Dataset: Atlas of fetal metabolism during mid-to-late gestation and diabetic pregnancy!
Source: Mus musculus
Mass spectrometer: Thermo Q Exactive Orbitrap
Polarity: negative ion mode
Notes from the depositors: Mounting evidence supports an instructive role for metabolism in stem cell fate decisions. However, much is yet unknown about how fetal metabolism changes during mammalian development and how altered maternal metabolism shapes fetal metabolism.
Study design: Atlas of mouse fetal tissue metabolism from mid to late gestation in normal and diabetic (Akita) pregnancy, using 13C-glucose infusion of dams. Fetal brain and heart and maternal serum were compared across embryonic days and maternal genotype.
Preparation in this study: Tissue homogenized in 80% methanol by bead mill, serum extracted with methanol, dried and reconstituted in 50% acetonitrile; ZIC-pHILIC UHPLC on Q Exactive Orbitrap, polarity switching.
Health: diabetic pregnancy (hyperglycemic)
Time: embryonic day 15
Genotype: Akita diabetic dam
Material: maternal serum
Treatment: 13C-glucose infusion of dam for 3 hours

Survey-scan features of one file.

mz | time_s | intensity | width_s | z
532.8178 | 959 | 2.3e4 | 11 | -
178.9614 | 959 | 1.8e4 | 21 | -
373.8832 | 963 | 1.1e5 | 14 | -
384.8744 | 963 | 7.7e4 | 14 | -
417.8601 | 963 | 7.0e4 | 14 | -
333.8971 | 963 | 5.0e4 | 17 | -
101.9792 | 963 | 3.8e4 | 17 | -
432.8562 | 963 | 3.2e4 | 14 | -
184.9520 | 963 | 3.0e4 | 165 | -
182.9550 | 966 | 8.5e4 | 147 | -
538.8184 | 966 | 7.6e4 | 17 | -
505.8318 | 966 | 6.0e4 | 14 | -
580.8099 | 966 | 5.6e4 | 27 | -
611.7964 | 966 | 4.1e4 | 14 | -
182.9976 | 966 | 2.7e4 | 74 | -
654.7847 | 970 | 2.4e5 | 26 | -
183.0291 | 970 | 1.1e5 | 115 | -
813.7294 | 970 | 6.7e4 | 23 | -
182.9451 | 970 | 3.2e4 | 24 | -
186.1122 | 970 | 2.3e4 | 328 | -
685.7706 | 973 | 4.5e5 | 26 | -
771.7396 | 973 | 3.4e5 | 26 | -
738.7531 | 973 | 2.9e5 | 23 | 1
122.9597 | 973 | 1.9e5 | 26 | -
683.4362 | 973 | 1.9e5 | 20 | -
82.9730 | 973 | 1.9e5 | 10 | -
802.7364 | 973 | 1.7e5 | 23 | -
789.4008 | 973 | 1.7e5 | 20 | -
767.4100 | 973 | 1.6e5 | 20 | -
844.7180 | 973 | 1.4e5 | 23 | -
732.0895 | 973 | 1.3e5 | 23 | -
134.9839 | 973 | 1.3e5 | 60 | -
897.6999 | 973 | 1.3e5 | 23 | -
860.0422 | 973 | 1.2e5 | 20 | -
983.6665 | 973 | 1.2e5 | 13 | -
760.7492 | 973 | 1.2e5 | 26 | -
707.7666 | 973 | 1.2e5 | 26 | -
648.1143 | 973 | 9.2e4 | 20 | -
613.2953 | 973 | 9.0e4 | 26 | -
749.7581 | 973 | 7.9e4 | 23 | -
950.6837 | 973 | 7.7e4 | 23 | -
91.0205 | 973 | 7.3e4 | 408 | -
200.9558 | 976 | 2.8e5 | 33 | -
791.7355 | 976 | 2.1e5 | 23 | -
754.0791 | 976 | 1.5e5 | 23 | -
696.7721 | 976 | 1.2e5 | 26 | -
96.9759 | 976 | 7.4e4 | 389 | -
178.9740 | 976 | 6.6e4 | 23 | -
632.7890 | 980 | 3.7e5 | 26 | -
182.9873 | 980 | 2.8e5 | 23 | -
908.7029 | 980 | 2.3e5 | 23 | -
188.9184 | 980 | 1.6e5 | 20 | -
838.0526 | 980 | 1.3e5 | 20 | -
228.9050 | 980 | 1.2e5 | 23 | -
182.9342 | 980 | 1.1e5 | 23 | -
431.8658 | 980 | 1.1e5 | 16 | -
184.9750 | 980 | 1.1e5 | 23 | -
873.3741 | 980 | 9.0e4 | 20 | -
166.9702 | 980 | 6.7e4 | 20 | -
122.9614 | 983 | 5.0e5 | 23 | -
122.9706 | 983 | 4.7e5 | 26 | -
229.0200 | 983 | 4.6e5 | 16 | -
122.9696 | 983 | 4.3e5 | 20 | -
368.3819 | 983 | 4.3e5 | 20 | 2
228.9424 | 983 | 4.3e5 | 16 | -
188.9307 | 983 | 3.8e5 | 26 | -
453.8477 | 983 | 3.6e5 | 20 | -
295.4040 | 983 | 3.3e5 | 16 | -
294.7678 | 983 | 3.1e5 | 16 | -
294.9563 | 983 | 2.9e5 | 23 | -
166.9313 | 983 | 2.9e5 | 23 | -
166.8980 | 983 | 2.9e5 | 13 | -
294.8442 | 983 | 2.9e5 | 16 | -
166.9788 | 983 | 2.9e5 | 26 | -
652.7866 | 983 | 2.8e5 | 20 | -
122.9838 | 983 | 2.6e5 | 26 | -
295.0325 | 983 | 2.4e5 | 16 | -
590.8120 | 983 | 2.4e5 | 20 | -
140.9321 | 983 | 2.3e5 | 26 | -
122.9750 | 983 | 2.3e5 | 23 | -
294.9156 | 983 | 2.2e5 | 16 | -
334.9594 | 983 | 2.2e5 | 16 | -
188.9264 | 983 | 2.2e5 | 23 | -
256.9257 | 983 | 2.1e5 | 23 | -
162.9807 | 983 | 2.1e5 | 26 | -
389.8753 | 983 | 2.1e5 | 16 | -
140.9575 | 983 | 2.1e5 | 26 | -
122.9571 | 983 | 2.1e5 | 16 | -
140.9943 | 983 | 2.0e5 | 26 | -
162.9351 | 983 | 2.0e5 | 20 | -
526.8252 | 983 | 2.0e5 | 26 | -
334.8257 | 983 | 2.0e5 | 20 | -
167.0117 | 983 | 2.0e5 | 23 | -
206.9802 | 983 | 1.9e5 | 23 | -
188.9551 | 983 | 1.9e5 | 20 | -
462.8662 | 983 | 1.9e5 | 16 | -
184.9380 | 983 | 1.8e5 | 23 | -
166.9481 | 983 | 1.8e5 | 16 | -
400.9506 | 983 | 1.7e5 | 16 | -
184.9932 | 983 | 1.7e5 | 30 | -
207.0265 | 983 | 1.7e5 | 20 | -
332.8993 | 983 | 1.6e5 | 20 | -
601.8032 | 983 | 1.6e5 | 26 | -
335.0537 | 983 | 1.6e5 | 20 | -
400.7743 | 983 | 1.6e5 | 16 | -
449.8583 | 983 | 1.6e5 | 16 | -
180.9591 | 983 | 1.6e5 | 20 | -
163.0123 | 983 | 1.5e5 | 20 | -
188.9238 | 983 | 1.5e5 | 20 | -
141.0204 | 983 | 1.5e5 | 23 | -
185.0330 | 983 | 1.5e5 | 30 | -
122.9557 | 983 | 1.3e5 | 26 | -
143.0309 | 983 | 1.2e5 | 33 | -
376.9048 | 983 | 1.2e5 | 16 | -
205.0055 | 983 | 1.2e5 | 20 | -
99.0411 | 983 | 1.1e5 | 39 | -
144.9275 | 983 | 1.1e5 | 23 | -
73.7257 | 983 | 1.1e5 | 13 | -
758.7485 | 983 | 1.1e5 | 16 | -
202.9512 | 983 | 1.1e5 | 16 | -
372.8914 | 983 | 1.0e5 | 23 | -
643.7940 | 983 | 1.0e5 | 23 | -
296.9177 | 983 | 9.7e4 | 16 | -
666.2773 | 983 | 9.6e4 | 23 | 2
168.9714 | 983 | 8.5e4 | 26 | -
91.6373 | 983 | 7.3e4 | 17 | -
292.9072 | 983 | 7.1e4 | 13 | -
312.7657 | 983 | 6.7e4 | 13 | -
271.9367 | 983 | 6.2e4 | 13 | -
103.4114 | 983 | 6.1e4 | 17 | -
724.7702 | 983 | 5.5e4 | 26 | -
165.9718 | 986 | 5.3e5 | 23 | -
187.9538 | 986 | 5.1e5 | 23 | -
253.9259 | 986 | 4.6e5 | 23 | -
293.9185 | 986 | 4.0e5 | 20 | -
401.3676 | 986 | 4.0e5 | 16 | -
183.9824 | 986 | 3.7e5 | 23 | -
359.8900 | 986 | 3.0e5 | 16 | -
164.9765 | 986 | 2.9e5 | 23 | -
204.9691 | 986 | 2.6e5 | 23 | -
270.9413 | 986 | 2.3e5 | 16 | -
303.9078 | 986 | 2.2e5 | 13 | -
266.9281 | 986 | 2.2e5 | 26 | -
250.9387 | 986 | 2.1e5 | 23 | -
190.9534 | 986 | 2.0e5 | 23 | -
100.9699 | 986 | 1.9e5 | 26 | -
81.9894 | 986 | 1.6e5 | 33 | -
150.9609 | 986 | 1.6e5 | 20 | -
163.9925 | 986 | 1.5e5 | 23 | -
383.8870 | 986 | 1.4e5 | 20 | -
399.8819 | 986 | 1.4e5 | 20 | -
270.9777 | 986 | 1.4e5 | 20 | -
131.9662 | 986 | 1.3e5 | 23 | -
100.9775 | 986 | 9.6e4 | 20 | -
321.9131 | 986 | 9.4e4 | 16 | -
362.8897 | 986 | 8.7e4 | 13 | -
180.9246 | 986 | 7.9e4 | 13 | -
158.9870 | 986 | 5.4e4 | 20 | -
123.0030 | 989 | 5.4e5 | 29 | -
189.0085 | 989 | 5.0e5 | 23 | -
188.9685 | 989 | 4.6e5 | 20 | -
147.9611 | 989 | 3.9e5 | 26 | -
100.9960 | 989 | 3.8e5 | 43 | -
229.0250 | 989 | 3.4e5 | 23 | -
123.9999 | 989 | 2.3e5 | 36 | -
294.8849 | 989 | 2.3e5 | 20 | -
188.9728 | 989 | 2.3e5 | 17 | -
946.6601 | 989 | 2.2e5 | 16 | -
587.7946 | 989 | 2.2e5 | 16 | -
166.8992 | 989 | 2.1e5 | 30 | -
167.0145 | 989 | 1.8e5 | 20 | -
100.9981 | 989 | 1.7e5 | 23 | -
183.0234 | 989 | 1.5e5 | 26 | -
184.9003 | 989 | 1.4e5 | 26 | -
206.8704 | 989 | 1.4e5 | 23 | -
163.0150 | 989 | 1.3e5 | 17 | -
162.9041 | 989 | 1.2e5 | 26 | -
165.0130 | 989 | 1.2e5 | 20 | -
144.9543 | 989 | 9.8e4 | 43 | -
188.8698 | 993 | 5.1e5 | 26 | -
456.8566 | 993 | 4.0e5 | 16 | -
302.8895 | 993 | 3.6e5 | 13 | -
100.9876 | 993 | 2.9e5 | 30 | -
122.9855 | 993 | 2.1e5 | 20 | -
310.9344 | 993 | 2.0e5 | 30 | -
356.3730 | 993 | 1.6e5 | 13 | -
524.8032 | 993 | 1.4e5 | 13 | -
100.9889 | 993 | 1.1e5 | 26 | -
143.9899 | 993 | 9.7e4 | 30 | -
371.8449 | 996 | 5.4e5 | 16 | -
293.8976 | 996 | 5.3e5 | 20 | -
101.0116 | 996 | 3.7e5 | 26 | -
474.8042 | 996 | 3.3e5 | 13 | -
359.8687 | 996 | 3.1e5 | 20 | -
204.9913 | 996 | 2.9e5 | 26 | -
766.6793 | 996 | 2.8e5 | 13 | -
540.7753 | 996 | 2.3e5 | 13 | -
458.8302 | 996 | 2.0e5 | 13 | -
309.8920 | 996 | 1.6e5 | 13 | -
182.8977 | 996 | 1.5e5 | 94 | -
166.9346 | 996 | 1.5e5 | 56 | -
134.9715 | 996 | 1.0e5 | 20 | -
180.9306 | 996 | 9.3e4 | 33 | -
472.8312 | 999 | 4.7e5 | 20 | -
594.7438 | 999 | 4.7e5 | 16 | -
138.9571 | 999 | 4.3e5 | 37 | -
798.6275 | 999 | 2.7e5 | 16 | -
556.7493 | 999 | 2.7e5 | 16 | -
638.7336 | 999 | 2.6e5 | 13 | -
494.8136 | 999 | 1.8e5 | 13 | -
244.8038 | 999 | 1.8e5 | 20 | -
224.9207 | 999 | 1.6e5 | 23 | -
269.8999 | 999 | 1.5e5 | 23 | -
199.9556 | 999 | 1.2e5 | 43 | -
180.9505 | 999 | 1.2e5 | 40 | -
203.9278 | 999 | 1.1e5 | 20 | -
282.9019 | 999 | 8.9e4 | 33 | -
189.9311 | 999 | 7.8e4 | 27 | -
244.9302 | 1003 | 4.7e5 | 40 | -
440.8005 | 1003 | 4.7e5 | 13 | -
676.6892 | 1003 | 4.0e5 | 13 | -
204.8820 | 1003 | 3.9e5 | 27 | -
610.7172 | 1003 | 3.6e5 | 16 | -
309.8712 | 1003 | 3.5e5 | 23 | -
510.7873 | 1003 | 3.1e5 | 16 | -
490.7781 | 1003 | 3.0e5 | 16 | -
572.7236 | 1003 | 2.8e5 | 16 | -
138.9342 | 1003 | 2.8e5 | 26 | -
375.8427 | 1003 | 2.7e5 | 16 | -
654.7080 | 1003 | 2.6e5 | 16 | -
534.7676 | 1003 | 2.4e5 | 13 | -
181.9458 | 1003 | 2.4e5 | 30 | -
390.8479 | 1003 | 2.4e5 | 16 | -
626.6910 | 1003 | 2.3e5 | 16 | -
506.7514 | 1003 | 2.2e5 | 20 | -
163.9351 | 1003 | 2.0e5 | 26 | -
456.7746 | 1003 | 2.0e5 | 16 | 1
204.9868 | 1003 | 1.9e5 | 16 | -
814.6012 | 1003 | 1.9e5 | 13 | -
632.7255 | 1003 | 1.9e5 | 16 | -
391.8168 | 1003 | 1.6e5 | 26 | -
182.9215 | 1003 | 1.5e5 | 33 | -
285.8739 | 1003 | 1.4e5 | 26 | -
325.8660 | 1003 | 1.4e5 | 16 | -
387.8186 | 1003 | 1.4e5 | 13 | -
244.8651 | 1003 | 1.3e5 | 23 | -
220.9700 | 1003 | 1.3e5 | 36 | -
936.5381 | 1003 | 1.2e5 | 16 | -
138.9622 | 1003 | 9.5e4 | 36 | -
138.9175 | 1003 | 8.8e4 | 36 | -
694.6617 | 1003 | 8.0e4 | 13 | -
116.9244 | 1006 | 5.0e5 | 26 | -
115.9739 | 1006 | 4.8e5 | 36 | -
366.8672 | 1006 | 4.0e5 | 27 | -
203.9069 | 1006 | 3.8e5 | 33 | -
526.7615 | 1006 | 3.8e5 | 23 | -
204.8789 | 1006 | 3.7e5 | 30 | -
158.9486 | 1006 | 3.5e5 | 30 | -
220.8518 | 1006 | 3.4e5 | 23 | -
602.6731 | 1006 | 3.3e5 | 23 | -
692.6637 | 1006 | 3.0e5 | 20 | -
220.7996 | 1006 | 2.9e5 | 26 | -
670.6817 | 1006 | 2.8e5 | 20 | -
648.6997 | 1006 | 2.7e5 | 20 | -
194.9064 | 1006 | 2.7e5 | 33 | -
566.7154 | 1006 | 2.5e5 | 23 | -
220.8747 | 1006 | 2.5e5 | 30 | -
588.6974 | 1006 | 2.2e5 | 20 | -
708.6369 | 1006 | 2.1e5 | 20 | -
160.9270 | 1006 | 1.9e5 | 23 | -
626.7173 | 1006 | 1.9e5 | 20 | -
220.8770 | 1006 | 1.8e5 | 30 | -
160.8936 | 1006 | 1.8e5 | 23 | -
72.9614 | 1006 | 1.7e5 | 23 | -
325.8448 | 1006 | 1.7e5 | 23 | -
610.7434 | 1006 | 1.7e5 | 23 | -
159.9638 | 1006 | 1.7e5 | 33 | -
830.5740 | 1006 | 1.6e5 | 17 | -
588.7613 | 1006 | 1.6e5 | 16 | -
72.9516 | 1006 | 1.5e5 | 33 | -
522.7261 | 1006 | 1.5e5 | 23 | -
672.6797 | 1006 | 1.5e5 | 16 | -
240.8947 | 1006 | 1.4e5 | 33 | -
280.8486 | 1006 | 1.3e5 | 26 | -
490.8038 | 1006 | 1.3e5 | 20 | -
72.9851 | 1006 | 1.3e5 | 40 | -
134.9694 | 1006 | 1.2e5 | 76 | -
770.6369 | 1006 | 1.1e5 | 13 | -
666.6716 | 1006 | 1.1e5 | 23 | -
628.6901 | 1006 | 1.0e5 | 16 | -
346.8201 | 1006 | 9.9e4 | 20 | -
407.7903 | 1006 | 9.7e4 | 26 | -
264.8747 | 1006 | 9.4e4 | 33 | -
271.8770 | 1006 | 9.1e4 | 23 | -
808.5921 | 1006 | 8.7e4 | 20 | -
688.6538 | 1006 | 8.7e4 | 26 | -
163.9539 | 1006 | 7.9e4 | 20 | -
180.9869 | 1006 | 7.7e4 | 33 | -
285.8528 | 1009 | 4.8e5 | 26 | -
482.7335 | 1009 | 4.6e5 | 26 | -
116.9429 | 1009 | 4.4e5 | 13 | -
116.9921 | 1009 | 4.4e5 | 43 | -
444.7777 | 1009 | 4.0e5 | 26 | -
520.7272 | 1009 | 3.7e5 | 23 | -
284.8844 | 1009 | 3.7e5 | 33 | -
542.7355 | 1009 | 3.4e5 | 26 | -
116.9623 | 1009 | 3.4e5 | 46 | -
138.9208 | 1009 | 3.1e5 | 26 | -
138.9846 | 1009 | 2.7e5 | 27 | -
182.9548 | 1009 | 2.4e5 | 23 | -
98.9470 | 1009 | 2.3e5 | 36 | -
141.9720 | 1009 | 2.2e5 | 46 | -
416.7622 | 1009 | 2.1e5 | 30 | -
664.6727 | 1009 | 2.1e5 | 20 | -
138.9444 | 1009 | 1.9e5 | 33 | -
224.8821 | 1009 | 1.8e5 | 33 | -
474.7274 | 1009 | 1.8e5 | 27 | -
72.9746 | 1009 | 1.8e5 | 30 | -
604.7355 | 1009 | 1.8e5 | 23 | -
240.8562 | 1009 | 1.7e5 | 37 | -
182.9376 | 1009 | 1.7e5 | 33 | -
536.7015 | 1009 | 1.7e5 | 23 | -
582.6895 | 1009 | 1.6e5 | 23 | -
618.6463 | 1009 | 1.5e5 | 23 | -
182.9968 | 1009 | 1.5e5 | 27 | -
216.9295 | 1009 | 1.4e5 | 47 | -
604.6710 | 1009 | 1.4e5 | 26 | -
362.8324 | 1009 | 1.3e5 | 17 | -
198.8301 | 1009 | 1.3e5 | 33 | -
702.6291 | 1009 | 1.2e5 | 23 | -
724.6106 | 1009 | 1.2e5 | 17 | -
154.9347 | 1009 | 1.1e5 | 33 | -
198.9793 | 1009 | 1.1e5 | 33 | -
846.5479 | 1009 | 1.0e5 | 17 | -
786.6102 | 1009 | 9.9e4 | 20 | -
341.8189 | 1009 | 9.8e4 | 20 | -
212.9567 | 1009 | 9.6e4 | 36 | -
606.7340 | 1009 | 8.7e4 | 17 | -
484.7319 | 1009 | 7.0e4 | 20 | -
580.6913 | 1012 | 3.7e5 | 26 | -
496.7093 | 1012 | 3.6e5 | 30 | -
177.9299 | 1012 | 3.4e5 | 36 | -
138.9826 | 1012 | 2.7e5 | 46 | -
460.7518 | 1012 | 2.6e5 | 26 | -
256.8687 | 1012 | 2.2e5 | 30 | -
376.8083 | 1012 | 2.1e5 | 26 | -
438.7697 | 1012 | 2.1e5 | 30 | -
642.6913 | 1012 | 1.7e5 | 26 | -
506.7775 | 1012 | 1.7e5 | 20 | -
161.0016 | 1012 | 1.5e5 | 43 | -
384.8401 | 1012 | 1.5e5 | 30 | -
536.7270 | 1012 | 1.4e5 | 27 | -
522.7509 | 1012 | 1.4e5 | 33 | -
620.7093 | 1012 | 1.4e5 | 26 | -
160.9534 | 1012 | 1.0e5 | 23 | -
202.9001 | 1012 | 9.9e4 | 30 | -
362.7940 | 1012 | 9.8e4 | 30 | -
430.7373 | 1012 | 8.7e4 | 23 | -
704.6911 | 1012 | 8.5e4 | 20 | -
482.7978 | 1012 | 7.7e4 | 30 | -
680.6466 | 1012 | 7.5e4 | 30 | -
114.9786 | 1012 | 5.2e4 | 30 | -
398.8159 | 1016 | 5.1e5 | 30 | -
374.7717 | 1016 | 4.6e5 | 33 | -
520.7533 | 1016 | 4.4e5 | 26 | -
242.8938 | 1016 | 2.7e5 | 36 | -
146.9847 | 1016 | 2.2e5 | 36 | -
360.8602 | 1016 | 1.7e5 | 30 | -
498.7072 | 1016 | 1.6e5 | 30 | -
400.8138 | 1016 | 1.4e5 | 30 | -
198.8734 | 1016 | 1.4e5 | 37 | -
596.6647 | 1016 | 1.1e5 | 23 | -
159.0049 | 1016 | 1.0e5 | 37 | -
198.9134 | 1016 | 9.8e4 | 30 | -
340.8119 | 1016 | 6.7e4 | 27 | -
179.9092 | 1016 | 6.2e4 | 23 | -
498.7712 | 1016 | 5.6e4 | 27 | -
116.9721 | 1019 | 5.1e5 | 33 | -
294.8243 | 1019 | 3.7e5 | 33 | -
218.9126 | 1019 | 3.2e5 | 40 | -
116.9906 | 1019 | 2.5e5 | 47 | -
97.9822 | 1019 | 2.1e5 | 43 | -
106.9922 | 1019 | 2.0e5 | 30 | -
376.7696 | 1019 | 1.7e5 | 30 | -
558.7093 | 1019 | 1.6e5 | 30 | -
198.9345 | 1019 | 1.2e5 | 37 | -
301.8265 | 1019 | 1.2e5 | 27 | -
182.9908 | 1019 | 1.1e5 | 77 | -
287.8508 | 1019 | 7.9e4 | 30 | -
158.9101 | 1019 | 6.1e4 | 27 | -
385.8085 | 1019 | 5.8e4 | 13 | -
179.9281 | 1019 | 5.6e4 | 17 | -
182.9091 | 1019 | 5.0e4 | 27 | -
116.9747 | 1022 | 1.8e5 | 37 | -
200.9078 | 1022 | 1.7e5 | 40 | -
182.9564 | 1022 | 1.6e5 | 20 | -
72.9614 | 1022 | 1.4e5 | 47 | -
160.9410 | 1022 | 1.2e5 | 34 | -
174.9226 | 1022 | 1.1e5 | 27 | -
125.0027 | 1022 | 1.1e5 | 30 | -
